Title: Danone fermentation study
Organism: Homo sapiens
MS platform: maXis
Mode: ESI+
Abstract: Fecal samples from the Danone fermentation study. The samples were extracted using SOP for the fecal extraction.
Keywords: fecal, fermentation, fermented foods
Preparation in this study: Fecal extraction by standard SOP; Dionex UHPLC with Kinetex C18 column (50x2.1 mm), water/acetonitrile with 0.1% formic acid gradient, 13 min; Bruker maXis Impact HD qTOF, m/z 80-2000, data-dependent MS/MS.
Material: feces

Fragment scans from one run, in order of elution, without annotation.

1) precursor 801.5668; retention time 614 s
87.0438 41
117.0907 33
273.1872 23
679.4704 32
796.5480 29
799.4995 28
799.5711 28
799.6173 30
799.9037 30
801.5674 100

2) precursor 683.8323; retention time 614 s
87.0437 74
117.0899 100
186.1234 54
233.1761 57
337.1046 50
365.1362 78
366.1407 73
447.2916 49
505.3287 53
679.4603 55

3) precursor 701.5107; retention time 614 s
365.1303 26
419.2501 37
420.2615 18
698.4602 90
698.5571 19
698.9608 44
699.4651 48
699.6694 15
699.9743 65
701.5070 100

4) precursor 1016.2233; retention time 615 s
87.0451 36
175.1350 13
621.4089 16
679.4605 15
737.5096 15
995.1660 16
995.6848 18
1013.2391 22
1013.7385 24
1016.2269 100

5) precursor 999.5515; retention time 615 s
337.1041 100
338.1057 13
685.4365 17
686.4438 10

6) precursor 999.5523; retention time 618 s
337.1045 100
338.1071 22
685.4353 19
686.4371 9

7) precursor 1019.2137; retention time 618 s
679.4634 2
737.5065 3
994.6845 3
1015.2098 8
1015.7100 10
1016.2258 18
1016.7337 18
1017.2354 12
1017.6899 29
1019.2127 100

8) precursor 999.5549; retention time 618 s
337.1054 100
338.1085 19
685.4353 13
686.4421 8

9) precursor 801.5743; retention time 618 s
117.0892 25
409.2769 20
525.3596 23
563.3746 18
583.4003 25
679.4599 20
795.5534 32
799.5508 18
799.9289 17
801.5718 100

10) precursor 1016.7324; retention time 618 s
87.0429 27
175.1341 18
505.3347 21
563.3770 18
621.4246 18
737.5076 17
994.6769 17
995.1906 18
1015.2150 59
1016.7330 100

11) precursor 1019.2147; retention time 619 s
87.0430 3
737.4988 2
795.5487 2
1015.2091 4
1015.7101 8
1016.2318 15
1016.7372 14
1017.2314 8
1017.6872 21
1019.2108 100

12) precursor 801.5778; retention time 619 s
87.0464 36
157.1203 21
305.8741 21
313.1998 22
467.3076 28
737.4933 29
795.5491 25
796.5669 25
799.5865 22
801.5735 100

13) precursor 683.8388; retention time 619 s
186.1227 56
365.1376 71
389.2570 59
439.2048 59
447.2932 78
505.3415 60
607.3910 69
663.4612 100
664.4590 85
679.4637 92

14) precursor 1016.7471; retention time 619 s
87.0428 89
505.3268 90
563.3797 89
679.4590 97
737.5011 70
738.4998 71
795.5499 94
853.5945 92
994.6760 75
1015.2077 100

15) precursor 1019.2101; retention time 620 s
117.0911 2
679.4625 2
737.4980 2
1015.2082 4
1015.7095 6
1016.2322 15
1016.7329 17
1017.2346 8
1017.6813 19
1019.2110 100

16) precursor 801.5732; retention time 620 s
344.9020 27
363.9162 27
383.2560 32
438.2902 38
467.3141 27
554.3722 34
563.3801 32
737.5029 31
795.5517 61
801.5714 100

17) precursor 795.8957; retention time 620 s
87.0429 26
117.0917 20
186.1274 18
344.8993 20
438.2857 18
447.2981 27
467.3087 36
496.3297 35
554.3786 21
793.4935 100

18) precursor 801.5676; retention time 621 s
215.1487 14
305.8745 14
409.2711 14
525.3518 19
737.5084 23
795.5412 29
796.5536 14
799.5881 19
799.9154 17
801.5692 100

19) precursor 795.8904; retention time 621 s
117.0904 26
175.1380 22
447.2932 29
467.3103 23
467.8067 19
496.3192 18
563.3768 28
679.4536 19
737.5048 22
793.4946 100

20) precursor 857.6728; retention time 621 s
496.3319 12
699.4805 10
802.8929 21
803.2211 38
803.5580 37
803.8754 12
853.5417 12
853.5890 10
855.6868 11
857.6700 100

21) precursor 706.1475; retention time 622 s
337.1037 7
365.1345 100
366.1371 23
686.8039 12
687.1470 21
687.4261 5
703.8273 6
704.1399 5
704.4693 12
706.1453 46

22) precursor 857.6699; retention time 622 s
283.2602 15
496.3269 13
795.5491 14
802.8896 57
803.2263 61
803.5441 23
803.8926 19
853.5865 13
854.6011 17
857.6681 100

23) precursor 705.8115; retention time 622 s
117.0895 11
365.1353 100
366.1402 22
686.8044 22
687.1379 15
687.4769 8
687.8122 7
702.5192 8
704.1602 12
705.8064 71

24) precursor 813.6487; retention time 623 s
87.0462 17
117.0926 12
153.0861 8
227.8149 12
337.1057 8
687.1343 13
809.6680 9
811.6088 10
812.0627 18
813.6420 100

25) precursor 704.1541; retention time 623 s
247.8302 7
337.1072 7
365.1360 100
366.1408 18
686.7977 9
699.1568 5
701.4074 7
701.4814 7
702.4970 11
704.1511 19

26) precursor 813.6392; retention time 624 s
117.0912 11
175.1329 7
233.1812 7
283.2676 9
687.1409 8
810.5471 17
811.5349 7
811.6181 7
812.0560 16
813.6438 100

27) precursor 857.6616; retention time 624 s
409.2661 8
525.3434 8
563.3768 8
802.8925 25
803.2227 16
803.5456 15
803.8951 12
853.5691 12
854.5914 9
857.6725 100

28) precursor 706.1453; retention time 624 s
87.0448 7
117.0901 7
305.8735 6
365.1367 99
366.1400 20
686.8055 8
687.1366 14
704.1486 14
704.4819 21
706.1471 100

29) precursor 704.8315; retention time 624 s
87.0433 16
117.0938 9
273.1862 8
365.1349 100
366.1398 12
452.2857 7
631.4191 7
687.1318 8
702.5181 9
704.8401 9

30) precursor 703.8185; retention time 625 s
81.0309 18
87.0440 14
99.0787 13
117.0892 19
186.1236 13
203.1313 12
363.9172 12
365.1357 100
366.1342 16
703.8282 22
